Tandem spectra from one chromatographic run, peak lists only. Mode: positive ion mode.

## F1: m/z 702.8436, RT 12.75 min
> 115.0713 = 124
> 146.1032 = 89
> 157.1167 = 144
> 163.0728 = 98
> 175.1339 = 313
> 177.1065 = 80
> 193.1388 = 77
> 215.1417 = 168
> 233.1754 = 110
> 272.2566 = 155
> 309.2765 = 176
> 311.2915 = 109
> 320.2333 = 87
> 331.2071 = 181
> 365.1329 = 999
> 387.2304 = 84
> 429.2807 = 138
> 438.2984 = 79
> 447.2978 = 82
> 448.2957 = 91
> 503.3332 = 106
> 563.3905 = 140
> 637.5108 = 266
> 638.5308 = 136
> 645.5544 = 91
> 647.5424 = 88
> 679.4603 = 118
> 700.5684 = 92

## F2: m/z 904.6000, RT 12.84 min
> 100.0478 = 98
> 123.1085 = 89
> 149.1301 = 86
> 157.0822 = 111
> 261.1087 = 86
> 281.2500 = 125
> 291.2235 = 84
> 309.2775 = 400
> 310.1432 = 85
> 310.2800 = 192
> 337.1036 = 197
> 357.2386 = 96
> 386.2622 = 89
> 386.7660 = 91
> 525.3028 = 95
> 533.4239 = 87
> 557.4186 = 136
> 559.4172 = 91
> 591.1485 = 95
> 900.6321 = 105
> 900.7283 = 148
> 901.1371 = 160
> 901.6252 = 229
> 901.7158 = 110
> 902.1094 = 753
> 902.6249 = 999
> 902.7479 = 217
> 904.5925 = 639

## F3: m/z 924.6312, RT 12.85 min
> 143.1039 = 40
> 307.2267 = 50
> 307.2592 = 125
> 309.2832 = 213
> 310.2743 = 85
> 326.8682 = 47
> 337.0997 = 96
> 338.1004 = 71
> 381.2810 = 52
> 421.3477 = 46
> 444.3074 = 53
> 453.3855 = 46
> 507.0355 = 41
> 513.3962 = 181
> 514.3848 = 55
> 557.4139 = 60
> 612.5023 = 46
> 646.4921 = 41
> 920.6494 = 68
> 920.7296 = 39
> 921.1673 = 69
> 921.6509 = 199
> 922.0083 = 999
> 922.1512 = 225
> 922.6537 = 87
> 922.7822 = 58
> 923.0065 = 233
> 924.6259 = 177

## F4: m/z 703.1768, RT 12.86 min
> 115.0738 = 108
> 117.0858 = 154
> 157.1182 = 78
> 175.1290 = 144
> 233.1719 = 399
> 273.1859 = 72
> 291.2124 = 106
> 311.2891 = 67
> 331.2136 = 99
> 365.1359 = 999
> 366.1501 = 69
> 380.2415 = 76
> 387.2389 = 70
> 389.2472 = 115
> 407.2990 = 71
> 447.2910 = 144
> 457.3170 = 62
> 467.3037 = 110
> 496.8266 = 90
> 505.3512 = 62
> 561.3633 = 94
> 574.3967 = 86
> 584.3856 = 56
> 612.8929 = 57
> 621.4005 = 84
> 637.5151 = 142
> 679.4585 = 119
> 701.5652 = 72

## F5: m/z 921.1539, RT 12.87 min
> 158.1235 = 208
> 158.9618 = 491
> 226.9535 = 386
> 281.2473 = 244
> 282.2051 = 383
> 307.2603 = 999
> 309.2782 = 498
> 310.2957 = 213
> 311.1889 = 247
> 326.8796 = 395
> 337.0983 = 807
> 365.1255 = 211
> 382.7726 = 304
> 383.7687 = 374
> 410.2458 = 208
> 413.2333 = 204
> 458.2306 = 225
> 483.3640 = 300
> 513.4012 = 520
> 523.8291 = 335
> 557.4166 = 371
> 558.4215 = 232
> 597.4823 = 218
> 686.4711 = 304
> 916.7236 = 302
> 918.0327 = 216
> 918.7522 = 290
> 921.1423 = 661

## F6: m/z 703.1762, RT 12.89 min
> 115.0716 = 103
> 117.0848 = 208
> 137.1045 = 107
> 157.1170 = 199
> 175.1290 = 358
> 186.1190 = 94
> 233.1729 = 262
> 272.2563 = 135
> 273.1837 = 151
> 291.2142 = 164
> 302.7091 = 99
> 351.2303 = 101
> 365.1335 = 999
> 389.2469 = 239
> 390.2520 = 97
> 407.2972 = 99
> 409.2710 = 113
> 438.2931 = 96
> 445.2765 = 136
> 447.2890 = 288
> 448.2956 = 136
> 495.3149 = 154
> 503.3134 = 104
> 505.3322 = 281
> 563.3808 = 214
> 621.4094 = 144
> 622.4183 = 104
> 679.4623 = 173

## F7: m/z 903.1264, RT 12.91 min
> 109.0933 = 129
> 119.0786 = 135
> 123.1132 = 131
> 137.0926 = 145
> 149.0900 = 162
> 177.0851 = 156
> 205.1944 = 146
> 293.1300 = 214
> 307.2547 = 199
> 309.2707 = 999
> 310.2746 = 270
> 335.2838 = 138
> 337.1008 = 254
> 353.3014 = 152
> 365.1307 = 159
> 425.3678 = 160
> 513.3835 = 390
> 514.3959 = 264
> 543.8129 = 149
> 558.4229 = 260
> 688.4581 = 140
> 899.6469 = 646
> 899.7419 = 250
> 900.1387 = 755
> 900.6413 = 677
> 900.7630 = 238
> 901.1140 = 372
> 903.1151 = 751

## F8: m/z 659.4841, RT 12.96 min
> 90.9723 = 67
> 101.0540 = 58
> 135.1143 = 58
> 137.1293 = 59
> 143.1032 = 70
> 149.1277 = 147
> 157.1576 = 67
> 177.1711 = 65
> 181.1496 = 71
> 191.1752 = 58
> 247.2379 = 155
> 283.2543 = 65
> 309.2784 = 59
> 311.2922 = 268
> 312.2926 = 154
> 319.1196 = 64
> 339.2856 = 64
> 363.2609 = 62
> 375.2930 = 63
> 379.2781 = 76
> 510.8997 = 63
> 591.4928 = 999
> 591.6091 = 62
> 592.4956 = 320
> 593.5073 = 78
> 594.4897 = 67
> 604.9037 = 67
> 657.5393 = 134

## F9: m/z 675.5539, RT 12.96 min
> 243.0935 = 22
> 309.2739 = 45
> 337.1022 = 523
> 338.1106 = 22
> 365.1321 = 999
> 365.2662 = 86
> 366.1301 = 46
> 615.5323 = 78
> 616.5462 = 33
> 617.5073 = 35
> 672.5673 = 26
> 673.5475 = 21
> 675.5524 = 212

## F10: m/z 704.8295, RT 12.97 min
> 99.0761 = 39
> 101.0899 = 29
> 115.0691 = 57
> 117.0876 = 106
> 157.1199 = 76
> 175.1307 = 208
> 186.1194 = 46
> 215.1470 = 40
> 233.1701 = 120
> 244.1628 = 85
> 302.2047 = 28
> 365.1334 = 999
> 366.1372 = 153
> 389.2487 = 86
> 409.2707 = 47
> 438.2858 = 36
> 447.2918 = 148
> 468.3093 = 27
> 487.3405 = 29
> 496.3223 = 55
> 505.3319 = 124
> 506.3385 = 51
> 525.3491 = 29
> 563.3730 = 123
> 621.4160 = 77
> 622.4303 = 32
> 679.4556 = 136
> 680.4753 = 35

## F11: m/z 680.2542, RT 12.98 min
> 337.1024 = 373
> 338.1060 = 100
> 365.1336 = 999
> 366.1364 = 207
> 367.1383 = 29

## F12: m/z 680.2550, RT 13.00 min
> 337.1021 = 432
> 338.1045 = 94
> 339.1100 = 22
> 365.1338 = 999
> 366.1380 = 230
> 367.1430 = 27
> 676.5551 = 29
> 677.5621 = 28

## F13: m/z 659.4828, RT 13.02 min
> 95.0826 = 65
> 100.1085 = 88
> 139.1086 = 77
> 157.1197 = 66
> 177.1290 = 69
> 217.9168 = 70
> 227.1958 = 72
> 247.2394 = 189
> 262.1078 = 88
> 265.2526 = 186
> 310.2869 = 68
> 311.2849 = 150
> 314.2741 = 70
> 316.1541 = 70
> 323.2480 = 76
> 337.0989 = 103
> 343.2310 = 72
> 345.2049 = 116
> 355.2983 = 72
> 375.2874 = 108
> 591.4368 = 115
> 591.4948 = 999
> 592.4955 = 264
> 593.4918 = 70
> 593.5181 = 104
> 656.5995 = 83
> 657.5030 = 69
> 657.5649 = 86

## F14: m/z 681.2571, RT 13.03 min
> 337.1027 = 426
> 338.1086 = 80
> 365.1340 = 999
> 366.1374 = 216
> 367.1408 = 34
> 617.5099 = 28

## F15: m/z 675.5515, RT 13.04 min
> 305.2399 = 27
> 309.2762 = 23
> 337.1014 = 437
> 338.1029 = 24
> 365.1337 = 999
> 365.1918 = 20
> 365.2641 = 262
> 366.1380 = 80
> 366.2632 = 23
> 615.5302 = 140
> 616.5392 = 49
> 617.5351 = 21
> 675.5511 = 702

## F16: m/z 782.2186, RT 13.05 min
> 99.0748 = 245
> 115.0707 = 259
> 117.0877 = 578
> 157.1205 = 449
> 165.0869 = 158
> 175.1300 = 999
> 197.1130 = 199
> 206.1346 = 193
> 215.1406 = 272
> 233.1691 = 808
> 244.1627 = 304
> 273.1829 = 369
> 291.2203 = 207
> 331.2059 = 174
> 389.2500 = 198
> 409.2657 = 218
> 427.2951 = 260
> 438.2879 = 175
> 447.2909 = 227
> 496.3275 = 339
> 505.3308 = 501
> 523.3809 = 180
> 563.3808 = 299
> 621.4185 = 212
> 643.5203 = 219
> 644.5260 = 198
> 679.4644 = 201
> 737.5003 = 332

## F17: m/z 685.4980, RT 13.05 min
> 137.1279 = 47
> 177.1589 = 53
> 243.2219 = 47
> 265.2447 = 104
> 281.2413 = 54
> 312.2544 = 49
> 317.2058 = 73
> 337.3043 = 76
> 338.1039 = 50
> 339.1108 = 79
> 339.3238 = 64
> 340.1377 = 46
> 365.1360 = 139
> 366.1392 = 71
> 367.1457 = 92
> 369.1387 = 45
> 397.3106 = 43
> 403.2455 = 46
> 445.2121 = 49
> 514.3519 = 52
> 539.3688 = 50
> 617.5076 = 999
> 617.6758 = 44
> 618.5176 = 479
> 619.4365 = 44
> 619.5204 = 208
> 682.5836 = 64
> 683.5698 = 55

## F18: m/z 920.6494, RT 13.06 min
> 117.0909 = 145
> 158.9580 = 248
> 177.1098 = 111
> 226.9441 = 123
> 249.1080 = 96
> 274.1838 = 108
> 307.2600 = 999
> 308.2646 = 138
> 309.2731 = 229
> 326.8729 = 123
> 331.1759 = 99
> 335.2910 = 109
> 337.1020 = 350
> 337.2791 = 96
> 365.1343 = 421
> 476.3385 = 97
> 514.3856 = 151
> 539.4573 = 96
> 557.4260 = 278
> 571.4053 = 97
> 575.4936 = 135
> 577.5247 = 105
> 650.5285 = 104
> 916.7436 = 171
> 917.7653 = 152
> 918.6945 = 93
> 918.7543 = 385
> 920.6479 = 992

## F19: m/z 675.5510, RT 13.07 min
> 309.2766 = 24
> 333.2748 = 24
> 337.1022 = 365
> 338.1071 = 30
> 365.1342 = 999
> 365.2642 = 201
> 366.1353 = 47
> 366.2661 = 60
> 615.5317 = 153
> 616.5404 = 72
> 617.5319 = 23
> 675.5518 = 748

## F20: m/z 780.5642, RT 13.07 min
> 117.0856 = 866
> 157.1188 = 999
> 159.1363 = 244
> 166.1225 = 182
> 175.1313 = 895
> 186.1202 = 486
> 215.1638 = 524
> 233.1717 = 979
> 244.1660 = 252
> 247.8294 = 250
> 273.1819 = 401
> 291.2154 = 301
> 302.2130 = 233
> 349.2598 = 219
> 351.2169 = 182
> 363.9048 = 255
> 389.2507 = 309
> 438.7855 = 257
> 447.2934 = 364
> 465.3289 = 183
> 505.3217 = 480
> 523.3870 = 197
> 554.3641 = 193
> 563.3790 = 372
> 621.4147 = 499
> 643.5239 = 630
> 679.4577 = 429
> 737.5049 = 435

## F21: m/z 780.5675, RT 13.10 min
> 115.0706 = 450
> 117.0877 = 765
> 157.1184 = 583
> 175.1310 = 765
> 195.1508 = 228
> 233.1729 = 999
> 234.1758 = 220
> 244.1645 = 453
> 273.1836 = 458
> 291.2126 = 612
> 302.2005 = 512
> 305.8694 = 213
> 349.2576 = 232
> 367.2650 = 235
> 389.2503 = 500
> 438.2861 = 429
> 447.2941 = 593
> 465.3380 = 224
> 496.3232 = 348
> 505.3379 = 522
> 525.3528 = 378
> 563.3752 = 462
> 564.3715 = 320
> 621.4236 = 247
> 643.5283 = 314
> 679.4581 = 537
> 680.4601 = 309
> 737.5053 = 490

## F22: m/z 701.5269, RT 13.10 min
> 87.0385 = 147
> 99.0758 = 165
> 115.0703 = 273
> 117.0864 = 780
> 157.1181 = 349
> 166.1257 = 149
> 175.1296 = 721
> 186.1230 = 191
> 233.1725 = 999
> 244.1664 = 159
> 273.1830 = 153
> 291.2144 = 347
> 313.1964 = 150
> 331.2057 = 153
> 349.2593 = 179
> 389.2500 = 192
> 438.2866 = 148
> 445.2735 = 145
> 447.2904 = 813
> 467.3048 = 187
> 505.3299 = 491
> 506.3433 = 186
> 563.3764 = 447
> 564.3793 = 183
> 621.4203 = 398
> 622.4219 = 146
> 679.4519 = 291
> 680.4690 = 177

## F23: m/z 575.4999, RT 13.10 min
> 147.1110 = 72
> 149.1263 = 63
> 183.1065 = 64
> 189.1589 = 66
> 231.2050 = 65
> 243.0878 = 47
> 251.0525 = 62
> 257.9507 = 54
> 261.1092 = 533
> 263.1198 = 52
> 264.1649 = 63
> 279.2661 = 102
> 311.3068 = 89
> 335.1331 = 50
> 336.2881 = 60
> 337.1028 = 999
> 338.1064 = 183
> 338.1920 = 56
> 339.1106 = 85
> 363.1609 = 48
> 365.1328 = 663
> 365.2136 = 69
> 365.2775 = 75
> 366.1335 = 171
> 367.3428 = 67
> 377.1567 = 56
> 573.4792 = 156
> 575.4951 = 864

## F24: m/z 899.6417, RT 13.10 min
> 149.0934 = 180
> 283.2607 = 110
> 291.1945 = 100
> 293.1292 = 113
> 307.2646 = 542
> 308.2666 = 202
> 309.2800 = 357
> 310.2783 = 100
> 333.2742 = 130
> 337.0966 = 295
> 337.3076 = 110
> 365.1449 = 136
> 381.9470 = 97
> 404.7950 = 114
> 421.9633 = 100
> 443.3513 = 102
> 497.7863 = 109
> 513.3901 = 292
> 514.3893 = 171
> 557.4278 = 170
> 558.4271 = 97
> 563.3801 = 100
> 611.5017 = 109
> 895.6744 = 98
> 896.7186 = 353
> 897.6658 = 119
> 897.7311 = 162
> 899.6420 = 999

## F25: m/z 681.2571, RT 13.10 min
> 337.1015 = 454
> 338.1057 = 76
> 365.1340 = 999
> 366.1376 = 217
> 367.1400 = 37

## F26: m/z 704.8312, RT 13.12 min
> 115.0703 = 43
> 117.0872 = 93
> 157.1184 = 107
> 175.1296 = 138
> 186.1202 = 75
> 215.1432 = 67
> 233.1720 = 128
> 244.1603 = 40
> 273.1844 = 77
> 291.2143 = 56
> 351.2255 = 34
> 365.1351 = 999
> 366.1379 = 146
> 380.2472 = 42
> 389.2518 = 88
> 409.2691 = 47
> 438.2872 = 53
> 447.2907 = 132
> 467.3085 = 48
> 496.3363 = 47
> 505.3340 = 113
> 506.3380 = 42
> 554.3682 = 49
> 563.3800 = 59
> 564.3807 = 38
> 621.4180 = 87
> 679.4608 = 119
> 680.4666 = 44

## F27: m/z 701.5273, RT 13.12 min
> 101.0923 = 144
> 117.0871 = 638
> 157.1189 = 442
> 175.1305 = 999
> 186.1215 = 236
> 206.1363 = 159
> 215.1442 = 348
> 233.1745 = 926
> 244.1601 = 301
> 272.2574 = 159
> 273.1847 = 435
> 291.2164 = 427
> 305.8727 = 169
> 331.2083 = 144
> 337.1059 = 151
> 380.2442 = 278
> 389.2467 = 460
> 409.2641 = 345
> 438.7914 = 166
> 447.2938 = 855
> 467.3046 = 329
> 467.8136 = 259
> 505.3334 = 382
> 563.3788 = 451
> 564.3796 = 218
> 621.4194 = 478
> 679.4613 = 367
> 680.4648 = 198

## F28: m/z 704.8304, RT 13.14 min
> 115.0715 = 42
> 117.0872 = 121
> 157.1189 = 63
> 163.0713 = 44
> 175.1300 = 139
> 186.1207 = 93
> 215.1406 = 59
> 233.1728 = 132
> 244.1642 = 79
> 273.1850 = 36
> 291.2153 = 64
> 302.2055 = 42
> 365.1339 = 999
> 366.1400 = 164
> 389.2496 = 137
> 409.2622 = 66
> 438.2890 = 54
> 447.2913 = 102
> 448.3000 = 39
> 467.3035 = 42
> 467.8081 = 48
> 505.3354 = 100
> 506.3359 = 37
> 525.3474 = 37
> 563.3722 = 113
> 621.4222 = 99
> 679.4620 = 75
> 680.4632 = 53

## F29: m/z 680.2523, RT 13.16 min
> 337.1018 = 448
> 338.1054 = 73
> 365.1334 = 999
> 366.1363 = 176
> 367.1381 = 49

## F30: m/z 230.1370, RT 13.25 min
> 83.0530 = 81
> 104.0426 = 81
> 107.0289 = 69
> 107.0550 = 512
> 117.0502 = 68
> 123.0736 = 67
> 124.0832 = 999
> 125.0643 = 115
> 125.0828 = 120
> 126.0919 = 59
> 132.0528 = 76
> 140.0551 = 178
> 140.0851 = 61
> 147.0867 = 132
> 148.0829 = 500
> 149.0750 = 366
> 157.0619 = 136
> 161.0912 = 82
> 171.0719 = 130
> 172.0875 = 63
> 173.1053 = 63
> 174.0989 = 88
> 189.1060 = 248
> 190.1101 = 123
> 198.0898 = 63
> 202.1099 = 62
> 213.1148 = 171
> 230.1354 = 205

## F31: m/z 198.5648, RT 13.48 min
> 97.9656 = 378
> 99.9203 = 405
> 105.0271 = 999
> 119.0312 = 746
> 120.0295 = 378
> 131.0813 = 267
> 131.9670 = 378
> 145.0071 = 424
> 145.1004 = 331
> 147.0424 = 313
> 155.9256 = 359
> 161.0570 = 272
> 161.9644 = 451
> 168.0647 = 290
> 181.0312 = 492
> 182.0268 = 382

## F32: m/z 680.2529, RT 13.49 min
> 337.1013 = 476
> 338.1050 = 100
> 365.1335 = 999
> 366.1377 = 192
> 367.1382 = 25

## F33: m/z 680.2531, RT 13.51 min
> 337.1015 = 450
> 338.1040 = 86
> 365.1335 = 999
> 366.1382 = 198
> 367.1421 = 22

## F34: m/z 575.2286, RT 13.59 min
> 84.9531 = 83
> 183.0073 = 57
> 233.0759 = 125
> 250.9095 = 85
> 250.9463 = 85
> 261.1089 = 363
> 261.1640 = 61
> 283.0181 = 83
> 283.0509 = 57
> 318.8523 = 68
> 323.0680 = 65
> 337.1001 = 999
> 338.1058 = 263
> 347.9140 = 74
> 364.6936 = 67
> 365.1349 = 766
> 365.1811 = 58
> 366.1394 = 116
> 379.7774 = 57
> 405.7739 = 60
> 416.0432 = 58
> 421.0864 = 55
> 452.7580 = 56
> 466.8517 = 79
> 488.6928 = 60
> 503.0669 = 54
> 541.2554 = 54
> 566.0444 = 63

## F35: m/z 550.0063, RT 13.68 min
> 115.9554 = 103
> 133.9675 = 84
> 134.9745 = 26
> 135.9691 = 35
> 151.9776 = 148
> 233.0772 = 93
> 284.9762 = 28
> 337.1021 = 999
> 338.1087 = 254
> 339.1059 = 68
> 353.2177 = 27
> 356.8423 = 26
> 365.1278 = 28
> 420.0875 = 28
> 431.4922 = 33
> 450.7493 = 34
> 451.7250 = 31
> 454.9865 = 32
> 470.9847 = 50
> 483.8980 = 33
> 490.7329 = 26
> 490.9924 = 38
> 508.9780 = 51
> 511.7513 = 30
> 525.9833 = 25
> 526.9886 = 69
> 527.4993 = 29
> 528.9895 = 33

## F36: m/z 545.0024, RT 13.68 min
> 84.9560 = 58
> 113.9617 = 51
> 149.0589 = 168
> 160.9884 = 51
> 167.9903 = 52
> 175.1359 = 76
> 177.9771 = 65
> 215.0211 = 53
> 233.0730 = 158
> 238.8843 = 72
> 260.9668 = 75
> 277.8986 = 50
> 282.1697 = 49
> 285.0685 = 75
> 288.9331 = 49
> 311.0644 = 52
> 330.0611 = 58
> 337.1028 = 999
> 338.1023 = 114
> 374.8127 = 50
> 389.0911 = 57
> 399.0738 = 271
> 410.2108 = 73
> 410.7474 = 49
> 418.0851 = 76
> 421.7101 = 56
> 442.7844 = 60
> 523.8043 = 67

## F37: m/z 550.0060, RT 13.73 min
> 115.9586 = 107
> 133.9661 = 38
> 142.9869 = 46
> 146.0697 = 39
> 154.9929 = 47
> 175.9891 = 54
> 233.0740 = 96
> 234.0763 = 34
> 276.9407 = 33
> 279.1839 = 33
> 281.9747 = 36
> 283.0198 = 44
> 285.0656 = 34
> 301.8138 = 43
> 306.9534 = 45
> 337.0642 = 39
> 337.1025 = 999
> 338.1071 = 247
> 338.1577 = 33
> 339.1081 = 42
> 340.0961 = 60
> 350.8744 = 41
> 365.1411 = 44
> 413.2488 = 38
> 431.4848 = 36
> 442.7383 = 43
> 480.2126 = 38
> 483.8984 = 36

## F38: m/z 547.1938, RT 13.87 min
> 105.0256 = 24
> 126.9763 = 26
> 133.9628 = 28
> 151.9774 = 25
> 177.9734 = 21
> 233.0742 = 258
> 322.8740 = 23
> 334.2560 = 21
> 337.1025 = 999
> 338.1068 = 361
> 339.1060 = 42
> 341.2662 = 23
> 350.8194 = 21
> 350.9736 = 23
> 363.8542 = 22
> 365.1024 = 28
> 369.8200 = 27
> 371.0681 = 28
> 373.2860 = 22
> 400.0745 = 21
> 402.0668 = 31
> 417.0887 = 30
> 434.4949 = 22
> 453.9528 = 25

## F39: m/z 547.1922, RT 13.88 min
> 149.0587 = 22
> 151.9776 = 32
> 233.0750 = 119
> 283.0480 = 21
> 337.1016 = 999
> 338.1061 = 150
> 339.0687 = 20
> 339.1105 = 38
> 450.4707 = 21

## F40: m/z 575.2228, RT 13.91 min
> 149.0551 = 68
> 163.0690 = 52
> 225.1029 = 66
> 243.0968 = 64
> 244.1014 = 44
> 261.1079 = 593
> 274.8191 = 58
> 289.0181 = 58
> 293.0329 = 59
> 324.0959 = 59
> 337.1046 = 999
> 338.1066 = 243
> 344.8760 = 65
> 363.3333 = 65
> 365.1348 = 898
> 404.0889 = 56
> 435.0106 = 57
> 451.9327 = 61
> 491.0112 = 49
> 491.7617 = 44
> 492.7795 = 52
> 499.1194 = 45
> 500.8942 = 74
> 503.6784 = 58
> 512.1429 = 73
> 521.9741 = 76
> 540.5020 = 51
> 548.7914 = 43

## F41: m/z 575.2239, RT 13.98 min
> 129.0429 = 57
> 149.0569 = 39
> 243.0954 = 76
> 243.1573 = 45
> 246.0258 = 41
> 261.1071 = 185
> 262.1074 = 71
> 291.1235 = 40
> 292.0922 = 39
> 323.0690 = 36
> 324.7999 = 36
> 337.1017 = 694
> 338.1025 = 238
> 365.1353 = 999
> 366.1349 = 145
> 367.1364 = 119
> 407.8378 = 56
> 412.9132 = 43
> 427.1061 = 39
> 472.8014 = 42
> 508.7652 = 46
> 517.1824 = 36

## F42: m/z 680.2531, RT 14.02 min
> 337.1014 = 486
> 338.1035 = 131
> 365.1331 = 999
> 366.1367 = 228
> 367.1426 = 32

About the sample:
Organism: Homo sapiens
Instrument: maXis
Study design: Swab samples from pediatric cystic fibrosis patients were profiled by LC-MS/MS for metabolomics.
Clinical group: pediatric cystic fibrosis
Method: maXis LC-MS/MS
Dataset: Pediatric CF samples
